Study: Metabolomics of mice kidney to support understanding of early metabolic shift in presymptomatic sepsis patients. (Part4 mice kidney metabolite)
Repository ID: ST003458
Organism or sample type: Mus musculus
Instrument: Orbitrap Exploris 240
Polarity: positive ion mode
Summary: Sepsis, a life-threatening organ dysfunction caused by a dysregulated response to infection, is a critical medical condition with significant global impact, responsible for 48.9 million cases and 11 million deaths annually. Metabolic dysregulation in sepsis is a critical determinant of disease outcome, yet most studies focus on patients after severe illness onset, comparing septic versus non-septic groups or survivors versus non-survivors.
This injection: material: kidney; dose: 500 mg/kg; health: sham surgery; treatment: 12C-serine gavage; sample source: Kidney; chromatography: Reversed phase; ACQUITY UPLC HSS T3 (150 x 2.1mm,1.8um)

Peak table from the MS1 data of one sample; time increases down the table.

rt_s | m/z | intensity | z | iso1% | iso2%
697 | 522.355 | 2.0e5 | - | - | -
698 | 438.379 | 5.6e5 | 1 | 30 | -
699 | 255.232 | 4.5e5 | 1 | 20 | -
699 | 371.363 | 2.5e5 | - | - | -
701 | 683.294 | 6.4e5 | - | - | -
701 | 339.251 | 2.2e5 | - | - | -
701 | 698.264 | 9.6e5 | - | - | -
701 | 315.253 | 4.6e5 | - | - | -
703 | 284.331 | 3.8e5 | 1 | 22 | -
703 | 372.319 | 2.8e5 | - | - | -
703 | 87.077 | 2.9e5 | - | - | -
704 | 702.537 | 3.6e5 | 1 | 39 | -
705 | 677.335 | 1.5e6 | - | - | -
705 | 393.298 | 3.0e5 | - | - | -
705 | 554.176 | 6.0e5 | 1 | 55 | 37
706 | 371.101 | 3.4e5 | 1 | 29 | -
707 | 371.316 | 1.1e6 | - | - | -
707 | 660.309 | 9.2e5 | - | - | -
707 | 658.510 | 5.3e5 | 1 | 35 | -
707 | 678.338 | 4.6e5 | - | - | -
707 | 699.268 | 2.9e5 | - | - | -
707 | 427.378 | 2.0e5 | - | - | -
708 | 615.487 | 2.2e5 | - | - | -
710 | 614.484 | 7.1e5 | - | - | -
711 | 430.389 | 7.2e5 | 1 | 27 | -
711 | 571.461 | 2.5e5 | - | - | -
715 | 377.229 | 2.0e5 | - | - | -
716 | 482.405 | 7.4e5 | 1 | 28 | -
717 | 642.479 | 2.3e5 | - | - | -
719 | 394.353 | 2.6e5 | - | - | -
720 | 300.290 | 3.5e5 | 1 | 17 | -
720 | 388.394 | 2.2e5 | 1 | 33 | -
721 | 598.453 | 3.3e5 | 1 | 32 | -
723 | 87.083 | 6.8e5 | - | - | -
726 | 554.429 | 2.9e5 | - | - | -
729 | 510.400 | 3.0e5 | 1 | 38 | -
732 | 278.245 | 9.8e5 | 1 | 18 | -
732 | 658.510 | 2.1e5 | - | - | -
734 | 614.484 | 2.2e5 | 1 | 33 | -
737 | 570.458 | 3.0e5 | 1 | 29 | -
739 | 526.432 | 2.8e5 | 1 | 37 | -
742 | 510.400 | 2.1e5 | - | - | -
742 | 482.405 | 3.3e5 | 1 | 30 | -
742 | 598.453 | 2.5e5 | 1 | 32 | -
743 | 479.371 | 3.7e5 | - | - | -
744 | 438.379 | 2.5e5 | - | - | -
745 | 313.274 | 9.4e5 | 1 | 21 | -
745 | 439.379 | 2.2e5 | - | - | -
745 | 331.284 | 9.9e5 | 1 | 19 | -
745 | 289.274 | 3.1e5 | - | - | -
745 | 369.240 | 2.5e5 | - | - | -
747 | 394.353 | 2.0e5 | - | - | -
747 | 427.303 | 3.1e5 | 1 | 23 | -
747 | 554.428 | 2.6e5 | 1 | 26 | -
748 | 333.300 | 2.5e5 | - | - | -
749 | 348.275 | 2.3e5 | - | - | -
751 | 510.400 | 2.4e5 | - | - | -
757 | 87.082 | 5.0e5 | - | - | -
761 | 672.526 | 2.1e5 | 1 | 38 | -
763 | 628.500 | 2.6e5 | 1 | 41 | -
767 | 584.473 | 3.5e5 | 1 | 40 | -
769 | 540.447 | 4.2e5 | 1 | 34 | -
772 | 496.421 | 4.1e5 | 1 | 27 | -
774 | 452.395 | 3.5e5 | - | - | -
775 | 282.279 | 1.3e6 | 1 | 21 | -
776 | 304.261 | 2.7e5 | - | - | -
780 | 806.570 | 6.9e5 | - | - | -
781 | 362.327 | 1.2e6 | 1 | 23 | -
781 | 239.237 | 1.1e6 | 1 | 18 | -
781 | 374.307 | 8.2e5 | 1 | 26 | -
781 | 691.530 | 4.5e5 | 1 | 36 | -
781 | 388.323 | 4.1e5 | 1 | 28 | -
781 | 379.262 | 4.1e5 | 1 | 23 | -
781 | 686.577 | 3.4e5 | 1 | 39 | -
781 | 357.280 | 3.0e5 | - | - | -
781 | 431.209 | 2.5e5 | - | - | -
781 | 257.247 | 2.4e5 | - | - | -
781 | 393.278 | 2.3e5 | - | - | -
782 | 373.311 | 2.1e5 | - | - | -
782 | 807.573 | 4.2e5 | - | - | -
784 | 584.473 | 2.3e5 | 1 | 33 | -
786 | 87.077 | 2.4e5 | - | - | -
790 | 496.421 | 2.5e5 | 1 | 28 | -
796 | 584.473 | 2.3e5 | 1 | 34 | -
798 | 87.077 | 2.4e5 | - | - | -
800 | 540.447 | 2.6e5 | 1 | 29 | -
803 | 496.421 | 2.6e5 | - | - | -
807 | 452.395 | 2.1e5 | - | - | -
826 | 366.373 | 2.6e5 | 1 | 36 | -
834 | 540.447 | 2.5e5 | 1 | 41 | -
840 | 496.421 | 2.7e5 | 1 | 31 | -
842 | 452.395 | 2.6e5 | - | - | -
845 | 303.289 | 2.7e5 | - | - | -
846 | 408.368 | 2.1e5 | - | - | -
851 | 502.838 | 1.3e6 | - | - | -
851 | 481.818 | 1.2e6 | - | - | -
851 | 507.794 | 1.1e6 | - | - | -
851 | 521.773 | 1.0e6 | - | - | -
851 | 149.961 | 8.1e5 | - | - | -
851 | 308.899 | 6.5e5 | - | - | -
851 | 181.987 | 5.7e5 | - | - | -
851 | 119.959 | 4.6e5 | - | - | -
851 | 649.304 | 4.2e5 | - | - | -
851 | 131.961 | 4.1e5 | - | - | -
851 | 134.959 | 2.6e5 | - | - | -
851 | 526.431 | 2.0e5 | - | - | -
851 | 548.452 | 2.1e5 | 1 | 40 | -
855 | 294.920 | 2.0e6 | - | - | -
855 | 163.977 | 1.4e6 | - | - | -
855 | 507.793 | 5.1e5 | - | - | -
855 | 521.773 | 4.2e5 | - | - | -
855 | 149.961 | 3.4e5 | - | - | -
856 | 654.259 | 5.9e5 | - | - | -
856 | 670.233 | 2.8e5 | - | - | -
865 | 503.822 | 1.5e6 | - | - | -
865 | 163.977 | 1.2e6 | - | - | -
865 | 294.920 | 1.1e6 | - | - | -
865 | 471.796 | 6.3e5 | - | - | -
865 | 507.793 | 3.6e5 | - | - | -
865 | 149.961 | 3.0e5 | - | - | -
865 | 632.277 | 3.0e5 | - | - | -
865 | 521.773 | 2.7e5 | - | - | -
865 | 181.987 | 2.1e5 | - | - | -
873 | 294.920 | 3.2e5 | - | - | -
881 | 87.077 | 2.3e5 | - | - | -
886 | 485.811 | 1.4e6 | - | - | -
886 | 503.822 | 8.6e5 | - | - | -
886 | 294.920 | 5.5e5 | - | - | -
890 | 412.379 | 2.6e5 | 1 | 31 | -
892 | 163.977 | 1.6e6 | - | - | -
892 | 507.793 | 9.2e5 | - | - | -
892 | 521.773 | 7.8e5 | - | - | -
892 | 502.839 | 4.3e5 | - | - | -
892 | 149.961 | 3.7e5 | - | - | -
894 | 362.298 | 3.7e5 | 2 | 52 | -
895 | 628.195 | 2.8e5 | - | - | -
